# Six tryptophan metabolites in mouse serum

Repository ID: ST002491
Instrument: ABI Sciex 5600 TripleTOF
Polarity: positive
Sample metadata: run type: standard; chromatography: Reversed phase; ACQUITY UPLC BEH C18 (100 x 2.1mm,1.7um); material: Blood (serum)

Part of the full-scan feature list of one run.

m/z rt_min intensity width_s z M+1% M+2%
336.8689 2.46 1.0e2 21 - - -
153.0558 2.46 7.5e1 21 - - -
134.0803 2.46 7.0e1 41 - - -
174.9533 2.46 5.5e1 13 - - -
171.1478 2.46 5.4e1 41 - - -
85.9413 2.46 5.4e1 34 - - -
125.9653 2.46 5.3e1 41 - - -
84.9953 2.46 3.8e1 16 - - -
189.9616 2.51 4.1e2 10 - - -
157.0835 2.51 1.1e2 16 - - -
141.0698 2.51 6.1e1 44 - - -
148.9325 2.51 6.1e1 80 - - -
178.1225 2.55 1.0e2 10 - - -
185.9267 2.55 6.4e1 28 - - -
314.1458 2.55 4.0e1 36 - - -
173.0783 2.59 8.9e2 8 - - -
122.0955 2.64 3.3e2 10 - - -
519.1364 2.64 7.9e1 44 - - -
361.2349 2.64 7.3e1 47 - - -
219.1761 2.64 6.7e1 18 - - -
331.8129 2.64 4.8e1 31 - - -
274.0951 2.64 4.8e1 21 - - -
307.8621 2.64 4.6e1 23 - - -
139.0384 2.64 4.2e1 13 - - -
280.0981 2.64 4.2e1 21 - - -
162.0549 2.68 2.6e2 28 - - -
145.1338 2.68 3.5e1 28 - - -
91.0541 2.72 9.2e1 16 - - -
327.0785 2.72 7.1e1 21 - - -
225.0890 2.72 5.6e1 31 - - -
257.1478 2.76 2.5e2 31 - - -
223.0666 2.76 1.8e2 18 - - -
275.8890 2.76 1.4e2 85 - - -
245.0787 2.76 1.2e2 21 - - -
610.1838 2.76 9.1e1 16 - - -
171.9927 2.76 7.8e1 31 - - -
107.9495 2.76 7.3e1 26 - - -
118.9413 2.76 7.2e1 21 - - -
363.0774 2.76 7.0e1 23 - - -
212.0518 2.76 4.3e1 18 - - -
